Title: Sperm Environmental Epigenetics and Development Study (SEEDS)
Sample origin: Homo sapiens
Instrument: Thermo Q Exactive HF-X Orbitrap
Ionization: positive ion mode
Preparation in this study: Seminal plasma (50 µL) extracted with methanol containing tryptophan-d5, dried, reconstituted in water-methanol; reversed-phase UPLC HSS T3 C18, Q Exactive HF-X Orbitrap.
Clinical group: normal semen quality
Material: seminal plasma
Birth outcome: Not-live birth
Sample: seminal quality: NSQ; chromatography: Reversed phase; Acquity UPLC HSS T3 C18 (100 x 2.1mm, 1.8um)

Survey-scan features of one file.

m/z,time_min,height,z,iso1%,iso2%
178.0863,2.87,3.6e6,-,-,-
310.1396,2.87,3.1e6,-,-,-
546.5895,2.87,1.8e6,-,-,-
167.0565,2.87,1.2e6,-,-,-
458.7222,2.87,1.2e6,-,-,-
295.7802,2.89,9.9e6,3,33,-
435.1843,2.89,6.8e6,-,-,-
443.1668,2.89,4.6e6,-,-,-
99.0441,2.89,2.1e6,-,-,-
102.1278,2.89,1.2e6,-,-,-
139.0368,2.89,1.0e6,-,-,-
502.5629,2.94,2.4e6,3,67,-
122.9740,2.94,1.9e6,-,-,-
128.0456,2.94,1.2e6,-,-,-
120.0809,2.97,2.2e7,-,-,-
223.0637,2.97,1.6e7,-,-,-
102.9704,2.97,1.2e7,-,-,-
279.0951,2.97,6.9e6,-,-,-
295.7801,2.99,1.1e7,3,40,-
134.9965,2.99,1.1e7,-,-,-
435.1842,2.99,8.9e6,2,36,-
443.1666,2.99,5.7e6,2,37,-
301.1041,2.99,4.0e6,-,-,-
451.1526,2.99,3.3e6,-,-,-
378.1751,2.99,3.2e6,-,-,-
450.6489,2.99,2.1e6,-,-,-
296.1528,2.99,1.4e6,-,-,-
332.1819,3.02,7.3e6,-,-,-
311.1237,3.02,4.5e6,-,-,-
152.0569,3.02,1.2e6,-,-,-
187.0578,3.02,6.3e5,-,-,-
604.2580,3.04,5.3e6,-,-,-
309.0976,3.04,3.5e6,-,-,-
101.0598,3.04,1.3e6,-,-,-
153.0071,3.04,6.4e5,-,-,-
132.9584,3.07,1.6e7,1,2,-
137.0459,3.07,2.9e6,-,-,-
142.0864,3.07,1.5e6,-,-,-
152.0707,3.07,8.2e5,-,-,-
100.1121,3.07,8.2e5,-,-,-
367.8564,3.09,1.3e7,-,-,-
84.9597,3.09,9.3e6,-,-,-
104.9635,3.09,5.4e6,-,-,-
308.1340,3.09,1.2e6,-,-,-
370.3177,3.09,7.8e5,-,-,-
216.9795,3.09,7.7e5,-,-,-
276.1442,3.12,2.9e6,-,-,-
472.7293,3.12,2.7e6,-,-,-
472.4835,3.12,2.3e6,-,-,-
378.1879,3.12,1.9e6,-,-,-
161.0187,3.12,1.5e6,-,-,-
161.0122,3.15,1.9e6,-,-,-
152.9694,3.15,1.8e6,-,-,-
83.0216,3.15,1.7e6,-,-,-
119.0191,3.15,9.9e5,-,-,-
163.9767,3.17,2.0e7,1,3,-
118.1227,3.17,1.7e7,-,-,-
134.9966,3.17,1.1e7,1,3,-
191.0736,3.17,1.1e7,1,7,-
173.0786,3.17,9.9e6,-,-,-
149.0123,3.17,7.2e6,-,-,-
181.9873,3.17,3.8e6,-,-,-
250.0762,3.17,2.5e6,-,-,-
149.0266,3.17,2.2e6,-,-,-
129.0548,3.17,1.8e6,-,-,-
111.0110,3.17,1.1e6,-,-,-
153.0071,3.17,6.6e5,-,-,-
136.9897,3.20,2.8e6,-,-,-
175.9885,3.20,1.0e6,-,-,-
241.9540,3.20,7.4e5,-,-,-
165.9879,3.20,6.2e5,-,-,-
217.0504,3.22,5.2e6,-,-,-
211.1442,3.22,2.1e6,-,-,-
177.0579,3.22,1.6e6,-,-,-
159.0474,3.22,1.0e6,-,-,-
140.0683,3.24,4.0e6,-,-,-
90.9767,3.24,8.9e5,-,-,-
164.9846,3.27,1.9e7,-,-,-
437.7146,3.27,1.2e7,2,48,-
437.9652,3.27,1.1e7,-,-,-
583.2840,3.27,3.3e6,3,83,-
438.4667,3.27,2.0e6,-,-,-
511.9067,3.27,1.9e6,3,64,-
139.0731,3.27,1.8e6,-,-,-
116.9860,3.30,2.0e7,-,-,-
134.9965,3.30,1.2e7,-,-,-
143.0340,3.30,1.8e6,-,-,-
151.0054,3.30,8.6e5,-,-,-
153.0340,3.30,7.8e5,-,-,-
175.0258,3.30,6.9e5,-,-,-
527.2385,3.32,7.1e6,-,-,-
310.1760,3.32,1.6e6,-,-,-
503.2252,3.32,8.9e5,-,-,-
262.1648,3.34,1.7e7,-,-,-
331.1649,3.36,1.8e7,-,-,-
120.0843,3.36,1.6e7,-,-,-
93.0700,3.36,1.4e7,-,-,-
109.0649,3.36,1.3e7,-,-,-
94.0414,3.36,1.3e7,-,-,-
135.0805,3.36,1.2e7,1,9,-
79.0542,3.36,1.1e7,-,-,-
102.0465,3.36,9.0e6,-,-,-
105.0700,3.36,8.7e6,-,-,-
132.0526,3.36,8.5e6,-,-,-
118.0652,3.36,8.5e6,-,-,-
120.0852,3.36,6.4e6,-,-,-
150.0631,3.36,5.7e6,-,-,-
120.0562,3.36,5.0e6,-,-,-
120.0867,3.36,4.4e6,-,-,-
120.0906,3.36,4.4e6,-,-,-
250.0385,3.36,3.5e6,-,-,-
148.0758,3.36,3.4e6,-,-,-
269.1109,3.36,2.5e6,-,-,-
210.0501,3.38,1.9e7,-,-,-
120.0719,3.38,6.0e6,-,-,-
120.1632,3.38,5.3e6,-,-,-
120.0728,3.38,4.6e6,-,-,-
120.1051,3.38,4.4e6,-,-,-
120.0756,3.38,3.5e6,-,-,-
165.0785,3.38,1.7e6,-,-,-
81.0335,3.38,9.7e5,-,-,-
154.1309,3.38,7.8e5,-,-,-
85.0648,3.38,6.3e5,-,-,-
157.0180,3.40,7.0e5,-,-,-
106.0500,3.42,1.4e6,-,-,-
163.9767,3.44,2.2e7,-,-,-
102.9703,3.44,9.2e6,-,-,-
159.0132,3.44,5.0e6,-,-,-
318.1659,3.44,5.0e6,-,-,-
102.0550,3.44,3.7e6,-,-,-
83.0216,3.44,1.9e6,-,-,-
187.0082,3.44,1.5e6,-,-,-
204.1231,3.44,8.8e5,-,-,-
153.9924,3.44,8.7e5,-,-,-
174.9915,3.44,6.4e5,-,-,-
102.1152,3.44,6.4e5,-,-,-
172.9925,3.44,6.3e5,-,-,-
76.0393,3.44,6.1e5,-,-,-
227.9383,3.44,6.0e5,-,-,-
125.0234,3.47,7.3e5,-,-,-
246.1448,3.49,1.6e7,-,-,-
113.1074,3.49,6.1e5,-,-,-
202.6547,3.52,2.4e6,-,-,-
152.0707,3.52,6.5e5,-,-,-
564.9121,3.54,7.3e6,3,86,-
115.0391,3.54,2.1e6,-,-,-
282.8152,3.54,1.5e6,-,-,-
345.2131,3.54,1.5e6,-,-,-
173.0786,3.54,1.0e6,-,-,-
129.0547,3.54,7.1e5,-,-,-
423.9355,3.57,4.7e6,-,-,-
424.1861,3.57,3.6e6,-,-,-
167.9717,3.57,8.3e5,-,-,-
163.0602,3.57,6.2e5,-,-,-
432.7215,3.59,7.8e6,-,-,-
328.1389,3.59,7.4e6,-,-,-
504.2465,3.59,5.9e6,3,86,-
187.1442,3.59,4.7e6,-,-,-
863.4343,3.59,2.5e6,-,-,-
445.4489,3.59,2.2e6,-,-,-
583.2857,3.59,1.4e6,-,-,-
215.1391,3.59,1.1e6,-,-,-
134.9965,3.62,1.3e7,1,2,-
102.9703,3.62,8.5e6,-,-,-
122.0966,3.62,1.1e6,-,-,-
377.1799,3.64,8.6e6,2,34,-
502.5712,3.64,8.3e6,3,82,-
254.1362,3.64,8.0e6,-,-,-
377.4306,3.64,5.7e6,-,-,-
181.0642,3.64,4.7e6,-,-,-
377.9320,3.64,9.7e5,-,-,-
100.1121,3.67,7.9e5,-,-,-
202.1438,3.67,7.8e5,-,-,-
446.2020,3.67,6.0e5,-,-,-
122.0578,3.69,1.7e7,-,-,-
132.9583,3.69,1.6e7,-,-,-
150.9690,3.69,1.2e7,-,-,-
170.0449,3.69,9.5e6,-,-,-
99.0441,3.69,9.9e5,-,-,-
115.0390,3.69,9.2e5,-,-,-
643.6213,3.72,1.6e7,3,105,-
483.7196,3.72,1.0e7,-,-,-
155.0316,3.72,4.1e6,-,-,-
496.4469,3.72,1.8e6,-,-,-
127.0503,3.72,1.4e6,-,-,-
133.0496,3.72,1.0e6,-,-,-
597.6068,3.74,2.0e7,3,82,-
169.0972,3.74,3.7e6,-,-,-
129.0547,3.74,7.9e5,-,-,-
232.1611,3.76,2.0e7,-,-,-
234.1583,3.76,1.8e7,-,-,-
232.1473,3.76,1.7e7,-,-,-
492.9844,3.76,1.5e7,-,-,-
353.1873,3.76,1.2e7,-,-,-
393.9874,3.76,1.1e7,-,-,-
254.1362,3.76,1.1e7,1,12,-
394.1879,3.76,1.0e7,-,-,-
232.1631,3.76,9.5e6,-,-,-
144.1020,3.76,8.2e6,-,-,-
461.2283,3.76,7.7e6,3,68,-
232.1600,3.76,6.6e6,-,-,-
584.5974,3.76,6.5e6,3,94,-
394.3884,3.76,6.3e6,-,-,-
231.9327,3.76,4.7e6,-,-,-
394.5889,3.76,3.9e6,-,-,-
438.6995,3.76,2.1e6,-,-,-
187.1442,3.76,2.0e6,-,-,-
438.9500,3.76,1.7e6,-,-,-
195.0629,3.76,1.3e6,-,-,-
505.7122,3.76,1.3e6,-,-,-
501.7193,3.76,1.1e6,-,-,-
655.9747,3.78,1.4e7,3,102,-
136.0758,3.78,1.0e7,-,-,-
182.0813,3.78,7.6e6,-,-,-
123.0441,3.78,6.3e6,-,-,-
165.0547,3.78,4.6e6,-,-,-
91.0543,3.78,3.1e6,-,-,-
310.1283,3.78,3.0e6,-,-,-
119.0492,3.78,2.3e6,-,-,-
95.0492,3.78,1.9e6,-,-,-
663.6363,3.78,6.8e5,-,-,-
154.9648,3.78,6.5e5,-,-,-
205.0891,3.81,1.5e7,1,8,-
149.0123,3.81,1.4e7,-,-,-
149.0266,3.81,4.7e6,-,-,-
281.0137,3.81,4.5e6,-,-,-
111.0109,3.81,4.4e6,-,-,-
159.0473,3.81,4.4e6,-,-,-
125.0266,3.81,3.3e6,-,-,-
133.0321,3.81,2.8e6,-,-,-
192.0731,3.81,2.4e6,-,-,-
265.0414,3.81,2.3e6,-,-,-
280.0059,3.81,2.1e6,-,-,-
163.0422,3.81,2.1e6,-,-,-
173.0629,3.81,1.3e6,-,-,-
318.1910,3.81,1.2e6,-,-,-
309.0572,3.81,9.6e5,-,-,-
153.0072,3.81,7.7e5,-,-,-
250.0761,3.83,6.7e6,1,20,-
263.0920,3.83,4.0e6,-,-,-
125.0711,3.83,8.1e5,-,-,-
265.0502,3.83,8.1e5,-,-,-
474.2455,3.83,7.9e5,-,-,-
204.1232,3.83,6.7e5,-,-,-
470.4748,3.85,1.1e7,2,54,-
470.7254,3.85,1.1e7,-,-,-
102.9703,3.85,7.3e6,-,-,-
139.0731,3.85,4.4e6,-,-,-
626.9641,3.85,3.0e6,3,86,-
376.5812,3.85,1.8e6,-,-,-
471.2261,3.85,1.6e6,-,-,-
555.5867,3.85,1.2e6,-,-,-
325.6846,3.88,1.4e7,2,31,-
448.7035,3.88,6.2e6,-,-,-
223.1077,3.90,1.4e7,-,-,-
391.9577,3.90,9.8e5,-,-,-
137.0598,3.90,7.3e5,-,-,-
400.1966,3.93,7.5e6,3,51,-
201.1234,3.93,5.0e6,-,-,-
453.4906,3.93,3.3e6,-,-,-
453.7413,3.93,3.1e6,-,-,-
298.1284,3.93,2.9e6,-,-,-
300.3992,3.93,2.8e6,-,-,-
280.1179,3.93,1.6e6,-,-,-
300.6500,3.93,1.6e6,-,-,-
141.0523,3.93,1.4e6,-,-,-
229.1183,3.93,1.3e6,-,-,-
194.1177,3.93,1.2e6,-,-,-
115.0390,3.93,1.1e6,-,-,-
113.1074,3.93,8.7e5,-,-,-
260.1493,3.93,7.1e5,-,-,-
278.1598,3.93,6.5e5,-,-,-
173.0289,3.95,1.1e7,-,-,-
132.1020,3.95,1.1e7,-,-,-
326.6735,3.95,4.3e6,-,-,-
533.2600,3.95,1.8e6,-,-,-
155.0680,3.95,1.7e6,-,-,-
249.0842,3.95,1.4e6,-,-,-
163.9767,3.97,2.2e7,-,-,-
118.1227,3.97,1.8e7,-,-,-
134.9965,3.97,1.4e7,-,-,-
318.7019,3.97,4.4e6,-,-,-
162.9914,3.97,2.6e6,-,-,-
83.0216,3.97,1.9e6,-,-,-
161.0122,3.97,1.9e6,-,-,-
124.0371,3.97,1.0e6,-,-,-
154.0840,3.97,1.0e6,-,-,-
90.9767,3.97,9.0e5,-,-,-
132.9583,3.99,1.6e7,-,-,-
355.5157,3.99,1.1e7,-,-,-
84.9597,3.99,9.8e6,-,-,-
448.9536,3.99,7.7e6,-,-,-
597.9352,3.99,6.7e6,-,-,-
140.0683,3.99,4.4e6,-,-,-
203.2231,3.99,2.3e6,1,12,-
175.9885,3.99,1.2e6,-,-,-
161.0122,4.05,1.8e6,-,-,-
318.1910,4.07,4.6e6,-,-,-
320.2066,4.07,3.8e6,-,-,-
235.0802,4.07,3.0e6,-,-,-
438.9864,4.10,1.5e7,2,45,-
439.2371,4.10,1.2e7,-,-,-
535.4221,4.10,8.5e6,1,29,-
741.8635,4.10,4.6e6,2,75,-
634.7974,4.10,2.1e6,-,-,-
201.1234,4.10,2.0e6,-,-,-
213.0982,4.10,1.7e6,-,-,-
185.1034,4.10,7.4e5,-,-,-
332.4138,4.12,1.7e6,-,-,-
136.0758,4.12,1.2e6,-,-,-
120.9809,4.15,3.7e6,-,-,-
220.1180,4.17,1.6e7,-,-,-
132.9584,4.17,1.5e7,-,-,-
134.9965,4.17,1.3e7,-,-,-
150.9690,4.17,9.3e6,-,-,-
136.0758,4.17,8.2e6,-,-,-
166.0864,4.17,5.0e6,-,-,-
116.0707,4.17,5.0e6,-,-,-
301.1158,4.17,3.8e6,-,-,-
153.0524,4.17,1.8e6,-,-,-
91.0543,4.17,1.6e6,-,-,-
332.6646,4.17,1.1e6,-,-,-
173.0289,4.20,1.2e7,-,-,-
537.4380,4.20,1.2e7,-,-,-
621.9143,4.20,7.0e6,-,-,-
102.9703,4.20,6.1e6,-,-,-
622.1149,4.20,6.1e6,-,-,-
622.3153,4.20,3.4e6,-,-,-
518.5970,4.20,2.7e6,-,-,-
290.1660,4.20,2.3e6,2,29,-
777.1415,4.20,1.6e6,-,-,-
622.5159,4.20,1.6e6,-,-,-
274.1648,4.20,8.0e5,-,-,-
141.0523,4.22,4.8e6,-,-,-
408.2071,4.22,4.7e6,-,-,-
621.7138,4.22,4.2e6,-,-,-
249.0765,4.22,3.8e6,-,-,-
543.6066,4.22,3.4e6,-,-,-
518.4300,4.22,2.7e6,3,51,-
408.4577,4.22,2.4e6,-,-,-
544.2754,4.22,1.4e6,-,-,-
149.0123,4.24,1.9e7,-,-,-
491.9149,4.24,1.1e6,3,73,-
357.6928,4.27,2.4e7,2,26,-
357.9436,4.27,1.9e7,-,-,-
399.2205,4.27,1.9e7,-,-,-
531.2902,4.27,1.5e7,-,-,-
476.5884,4.27,1.4e7,3,75,-
157.0837,4.27,3.2e6,-,-,-
378.7035,4.27,2.5e6,-,-,-
115.0391,4.27,7.8e5,-,-,-
520.9934,4.29,8.3e6,-,-,-
203.0537,4.29,5.5e6,-,-,-
111.0441,4.29,7.6e5,-,-,-
552.7625,4.32,1.3e7,-,-,-
233.0815,4.32,1.2e7,-,-,-
694.3221,4.32,8.6e6,-,-,-
477.2419,4.32,4.7e6,-,-,-
694.6563,4.32,4.7e6,-,-,-
194.1176,4.32,4.1e6,-,-,-
175.0786,4.32,2.4e6,-,-,-
353.1923,4.34,1.9e7,-,-,-
609.8075,4.34,1.7e7,-,-,-
229.1134,4.34,1.5e7,-,-,-
481.5443,4.34,1.4e7,3,63,-
433.1929,4.34,1.2e7,-,-,-
486.8678,4.34,9.6e6,3,52,-
361.4098,4.34,8.9e6,-,-,-
217.1047,4.34,7.9e6,-,-,-
476.2226,4.34,6.1e6,-,-,-
413.2233,4.34,5.9e6,-,-,-
117.2218,4.34,5.1e6,-,-,-
342.8611,4.34,4.2e6,3,52,-
320.2066,4.34,3.9e6,-,-,-
713.8309,4.34,3.7e6,2,71,-
78.0914,4.34,3.6e6,-,-,-
483.5343,4.34,3.3e6,-,-,-
411.9434,4.34,1.8e6,-,-,-
513.7883,4.34,1.1e6,-,-,-
522.9132,4.36,2.2e6,-,-,-
481.9982,4.36,1.7e6,-,-,-
391.5470,4.39,8.0e6,3,41,-
463.5721,4.39,7.6e6,3,65,-
84.3808,4.39,5.3e6,-,-,-
355.5021,4.39,4.5e6,3,43,-
247.1288,4.39,3.3e6,-,-,-
84.4643,4.39,2.9e6,-,-,-
586.8174,4.39,1.6e6,2,52,-
398.7241,4.39,8.1e5,-,-,-
285.2172,4.39,6.8e5,-,-,-
350.1784,4.41,1.2e7,3,46,-
516.7820,4.41,9.3e6,2,41,-
355.1665,4.41,4.2e6,-,-,-
449.8882,4.44,1.0e7,-,-,-
521.2470,4.44,5.4e6,-,-,-
565.2640,4.44,2.1e6,-,-,-
702.8398,4.46,1.9e7,-,-,-
565.0135,4.46,1.6e6,2,100,-
381.5435,4.46,1.5e6,-,-,-
238.0788,4.46,6.1e5,-,-,-
